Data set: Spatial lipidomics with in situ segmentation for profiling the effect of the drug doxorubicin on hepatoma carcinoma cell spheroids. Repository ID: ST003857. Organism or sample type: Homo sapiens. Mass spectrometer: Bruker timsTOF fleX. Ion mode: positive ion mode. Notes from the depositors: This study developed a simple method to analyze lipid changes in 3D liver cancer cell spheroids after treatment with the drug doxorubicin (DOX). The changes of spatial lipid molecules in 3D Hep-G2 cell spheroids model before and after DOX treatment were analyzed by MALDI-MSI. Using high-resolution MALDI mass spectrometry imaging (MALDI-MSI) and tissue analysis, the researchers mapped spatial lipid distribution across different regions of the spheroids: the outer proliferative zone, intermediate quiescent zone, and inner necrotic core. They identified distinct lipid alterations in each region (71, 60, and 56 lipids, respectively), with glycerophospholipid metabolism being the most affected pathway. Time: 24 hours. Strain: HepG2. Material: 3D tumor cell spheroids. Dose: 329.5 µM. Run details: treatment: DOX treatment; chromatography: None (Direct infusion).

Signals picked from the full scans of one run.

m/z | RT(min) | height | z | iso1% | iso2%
754.526 | 15.20 | 6.3e3 | 1 | 47 | -
732.545 | 15.20 | 1.2e4 | 1 | 48 | -
786.591 | 15.21 | 1.0e4 | 1 | 44 | -
758.560 | 15.21 | 7.4e3 | 1 | 45 | -
808.573 | 15.21 | 6.2e3 | 1 | 48 | -
273.036 | 15.23 | 2.2e4 | 1 | 18 | 2
395.111 | 15.23 | 5.8e3 | - | - | -
261.084 | 15.23 | 4.4e3 | 1 | 11 | 8
273.036 | 15.24 | 2.5e4 | 1 | 14 | -
361.968 | 15.24 | 6.0e3 | 1 | 38 | 7
527.152 | 15.25 | 7.7e3 | 1 | 18 | 6
501.115 | 15.25 | 4.4e3 | 1 | 25 | -
395.111 | 15.26 | 7.1e3 | 1 | 17 | 3
273.036 | 15.28 | 2.6e4 | 1 | 16 | -
760.576 | 15.28 | 1.4e4 | 1 | 46 | 12
732.545 | 15.28 | 1.3e4 | 1 | 42 | 21
786.591 | 15.28 | 7.7e3 | 1 | 51 | -
758.560 | 15.28 | 7.1e3 | 1 | 49 | -
361.968 | 15.28 | 5.3e3 | - | - | -
367.106 | 15.29 | 4.8e3 | - | - | -
273.036 | 15.30 | 7.5e3 | - | - | -
184.070 | 15.32 | 2.5e4 | 1 | 7 | -
273.036 | 15.32 | 9.3e3 | 1 | 12 | -
706.529 | 15.32 | 5.5e3 | 1 | 38 | 12
760.576 | 15.33 | 1.5e4 | 1 | 45 | -
732.545 | 15.33 | 1.0e4 | 1 | 49 | -
782.557 | 15.33 | 8.8e3 | - | - | -
754.527 | 15.33 | 5.5e3 | - | - | -
808.573 | 15.34 | 5.3e3 | 1 | 53 | -
786.591 | 15.35 | 7.8e3 | 1 | 51 | -
758.560 | 15.35 | 5.8e3 | 1 | 44 | -
395.111 | 15.36 | 7.1e3 | 1 | 16 | 4
283.066 | 15.36 | 4.5e3 | 1 | 8 | -
273.036 | 15.36 | 1.2e4 | 1 | 16 | -
361.968 | 15.36 | 4.3e3 | - | - | -
527.152 | 15.38 | 7.5e3 | 1 | 20 | 6
501.115 | 15.38 | 4.6e3 | 1 | 32 | 8
361.967 | 15.39 | 4.3e3 | 1 | 33 | -
273.036 | 15.39 | 1.4e4 | - | - | -
365.125 | 15.39 | 4.5e3 | - | - | -
758.560 | 15.41 | 5.4e3 | 1 | 46 | -
733.548 | 15.41 | 4.3e3 | - | - | -
273.036 | 15.43 | 1.4e4 | 1 | 14 | -
760.576 | 15.43 | 1.7e4 | 1 | 42 | -
782.557 | 15.43 | 1.2e4 | 1 | 46 | 25
786.591 | 15.43 | 9.0e3 | 1 | 50 | -
808.573 | 15.43 | 6.8e3 | 1 | 47 | -
754.527 | 15.43 | 6.0e3 | 1 | 49 | -
788.605 | 15.43 | 4.4e3 | - | - | -
706.529 | 15.44 | 5.9e3 | 1 | 42 | 13
273.036 | 15.45 | 8.6e3 | - | - | -
732.545 | 15.46 | 1.3e4 | - | - | -
758.560 | 15.46 | 6.6e3 | - | - | -
754.526 | 15.46 | 6.1e3 | 1 | 50 | -
273.036 | 15.47 | 1.2e4 | 1 | 13 | -
760.576 | 15.48 | 5.7e3 | - | - | -
732.545 | 15.48 | 4.4e3 | 1 | 43 | -
273.036 | 15.49 | 9.8e3 | - | - | -
527.152 | 15.50 | 8.9e3 | 1 | 17 | 6
203.049 | 15.50 | 5.1e3 | - | - | -
501.115 | 15.50 | 4.4e3 | 1 | 21 | 6
273.036 | 15.51 | 1.3e4 | 1 | 17 | -
395.111 | 15.52 | 7.5e3 | - | - | -
367.106 | 15.52 | 7.4e3 | 1 | 13 | -
273.036 | 15.55 | 1.8e4 | 1 | 16 | -
786.591 | 15.55 | 9.6e3 | - | - | -
782.557 | 15.55 | 1.3e4 | 1 | 48 | -
808.573 | 15.55 | 7.5e3 | 1 | 50 | -
754.526 | 15.55 | 7.1e3 | 1 | 47 | -
780.542 | 15.55 | 4.3e3 | - | - | -
761.579 | 15.56 | 8.5e3 | 1 | 27 | 8
706.529 | 15.56 | 5.6e3 | - | - | -
788.604 | 15.57 | 4.8e3 | 1 | 40 | 14
760.576 | 15.57 | 1.9e4 | - | - | -
732.545 | 15.57 | 1.2e4 | 1 | 48 | 25
758.560 | 15.57 | 6.8e3 | 1 | 47 | -
184.070 | 15.59 | 2.4e4 | - | - | -
273.036 | 15.59 | 2.0e4 | 1 | 17 | -
395.111 | 15.59 | 5.8e3 | 1 | 16 | -
787.595 | 15.59 | 5.3e3 | - | - | -
273.036 | 15.61 | 7.5e3 | 1 | 18 | -
501.115 | 15.62 | 5.4e3 | 1 | 24 | 6
527.152 | 15.62 | 9.1e3 | 1 | 19 | 5
395.111 | 15.62 | 7.7e3 | 1 | 14 | 6
203.050 | 15.62 | 5.0e3 | - | - | -
273.036 | 15.64 | 1.7e4 | 1 | 18 | -
760.575 | 15.64 | 8.7e3 | - | - | -
732.545 | 15.64 | 8.0e3 | - | - | -
786.591 | 15.64 | 5.7e3 | - | - | -
361.967 | 15.64 | 5.3e3 | 1 | 32 | -
758.560 | 15.64 | 4.4e3 | 1 | 45 | -
732.545 | 15.67 | 1.4e4 | 1 | 44 | -
758.560 | 15.67 | 6.8e3 | - | - | -
787.595 | 15.67 | 5.5e3 | 1 | 72 | -
457.014 | 15.67 | 5.0e3 | - | - | -
706.529 | 15.67 | 4.9e3 | 1 | 46 | 10
273.036 | 15.67 | 2.6e4 | 1 | 16 | 3
760.575 | 15.69 | 2.1e4 | 1 | 48 | 13
732.544 | 15.69 | 1.5e4 | 1 | 41 | 23
273.035 | 15.69 | 1.2e4 | - | - | -
786.591 | 15.69 | 1.2e4 | 1 | 49 | -
706.529 | 15.69 | 5.8e3 | 1 | 43 | 11
788.604 | 15.69 | 5.1e3 | 1 | 37 | 12
782.557 | 15.69 | 1.3e4 | 1 | 41 | 25
754.526 | 15.69 | 6.6e3 | 1 | 44 | -
808.573 | 15.69 | 6.6e3 | 1 | 47 | -
273.036 | 15.70 | 1.4e4 | 1 | 16 | -
758.560 | 15.70 | 9.1e3 | 1 | 45 | -
273.036 | 15.70 | 1.1e4 | 1 | 16 | -
395.111 | 15.70 | 4.4e3 | - | - | -
184.070 | 15.72 | 1.6e4 | - | - | -
758.560 | 15.72 | 4.5e3 | - | - | -
273.036 | 15.73 | 1.3e4 | 1 | 16 | -
527.152 | 15.74 | 8.7e3 | 1 | 23 | 7
501.116 | 15.74 | 5.9e3 | 1 | 24 | 6
203.050 | 15.74 | 5.6e3 | 1 | 8 | -
395.111 | 15.75 | 8.1e3 | 1 | 13 | 4
239.103 | 15.75 | 4.4e3 | - | - | -
273.036 | 15.76 | 1.2e4 | 1 | 17 | -
758.560 | 15.78 | 4.9e3 | - | - | -
457.014 | 15.79 | 5.9e3 | - | - | -
273.036 | 15.79 | 1.4e4 | 1 | 21 | -
786.591 | 15.79 | 8.1e3 | 1 | 51 | -
761.579 | 15.79 | 6.0e3 | - | - | -
808.573 | 15.80 | 5.0e3 | 1 | 51 | -
754.527 | 15.80 | 4.4e3 | - | - | -
184.070 | 15.80 | 2.2e4 | - | - | -
782.558 | 15.80 | 8.2e3 | 1 | 48 | -
184.070 | 15.82 | 2.4e4 | 1 | 6 | -
760.575 | 15.82 | 1.6e4 | 1 | 47 | 12
732.545 | 15.82 | 1.3e4 | 1 | 46 | 21
786.591 | 15.82 | 1.1e4 | 1 | 47 | -
758.560 | 15.82 | 7.9e3 | 1 | 48 | -
754.527 | 15.82 | 5.3e3 | 1 | 47 | -
273.036 | 15.83 | 1.2e4 | 1 | 16 | -
808.573 | 15.83 | 5.5e3 | 1 | 55 | -
273.036 | 15.85 | 1.4e4 | - | - | -
527.152 | 15.86 | 9.2e3 | 1 | 23 | 7
203.050 | 15.86 | 5.2e3 | - | - | -
501.115 | 15.86 | 4.9e3 | 1 | 22 | 8
395.111 | 15.86 | 6.6e3 | 1 | 15 | 5
273.036 | 15.88 | 2.5e4 | 1 | 15 | 3
361.967 | 15.88 | 5.4e3 | - | - | -
758.560 | 15.90 | 7.2e3 | 1 | 44 | -
760.575 | 15.90 | 1.8e4 | 1 | 45 | 13
732.545 | 15.90 | 1.1e4 | 1 | 44 | 24
786.591 | 15.90 | 1.1e4 | 1 | 50 | -
808.573 | 15.91 | 7.0e3 | 1 | 44 | -
184.070 | 15.92 | 2.5e4 | - | - | -
782.557 | 15.92 | 1.1e4 | 1 | 49 | 21
754.526 | 15.92 | 5.8e3 | 1 | 47 | -
706.529 | 15.92 | 4.4e3 | 1 | 45 | 13
273.036 | 15.94 | 2.4e4 | 1 | 19 | 3
527.152 | 15.98 | 5.4e3 | 1 | 21 | -
273.036 | 15.98 | 2.0e4 | 1 | 15 | -
361.967 | 16.00 | 4.5e3 | - | - | -
760.575 | 16.05 | 1.7e4 | 1 | 46 | 14
786.591 | 16.05 | 1.1e4 | - | - | -
782.558 | 16.05 | 8.6e3 | 1 | 51 | -
732.545 | 16.05 | 1.6e4 | 1 | 44 | 18
758.561 | 16.05 | 8.9e3 | - | - | -
273.036 | 16.05 | 2.5e4 | 1 | 17 | -
706.529 | 16.05 | 5.3e3 | 1 | 45 | -
361.968 | 16.05 | 5.2e3 | - | - | -
808.573 | 16.06 | 6.7e3 | 1 | 51 | -
754.527 | 16.06 | 5.3e3 | 1 | 48 | -
787.595 | 16.06 | 6.8e3 | - | - | -
395.111 | 16.07 | 5.8e3 | - | - | -
527.152 | 16.10 | 4.7e3 | - | - | -
273.036 | 16.10 | 2.4e4 | 1 | 15 | -
361.967 | 16.10 | 5.4e3 | 1 | 36 | 7
457.014 | 16.12 | 4.6e3 | - | - | -
273.036 | 16.14 | 1.4e4 | 1 | 18 | 3
457.014 | 16.15 | 8.8e3 | - | - | -
273.036 | 16.16 | 1.6e4 | 1 | 17 | 4
706.529 | 16.16 | 4.6e3 | - | - | -
760.576 | 16.16 | 1.8e4 | 1 | 47 | 13
732.545 | 16.16 | 1.2e4 | 1 | 41 | 20
786.591 | 16.16 | 1.1e4 | 1 | 54 | -
782.557 | 16.16 | 9.0e3 | 1 | 48 | -
758.560 | 16.16 | 7.8e3 | - | - | -
808.573 | 16.16 | 6.2e3 | 1 | 48 | -
754.526 | 16.17 | 5.2e3 | 1 | 46 | -
273.036 | 16.17 | 1.2e4 | - | - | -
457.014 | 16.18 | 4.4e3 | - | - | -
457.014 | 16.19 | 6.0e3 | - | - | -
527.152 | 16.21 | 5.3e3 | 1 | 19 | 7
239.103 | 16.21 | 4.3e3 | 1 | 10 | 7
732.545 | 16.22 | 1.4e4 | 1 | 40 | 21
786.591 | 16.22 | 8.8e3 | 1 | 49 | -
758.560 | 16.22 | 7.6e3 | 1 | 46 | -
361.967 | 16.22 | 5.7e3 | - | - | -
273.036 | 16.22 | 1.7e4 | - | - | -
395.111 | 16.23 | 5.8e3 | 1 | 15 | -
273.036 | 16.23 | 1.6e4 | 1 | 19 | -
782.557 | 16.25 | 8.2e3 | 1 | 43 | -
754.526 | 16.25 | 4.4e3 | 1 | 43 | -
184.070 | 16.26 | 2.5e4 | 1 | 5 | 2
457.014 | 16.26 | 1.2e4 | - | - | -
273.036 | 16.26 | 2.0e4 | 1 | 15 | 3
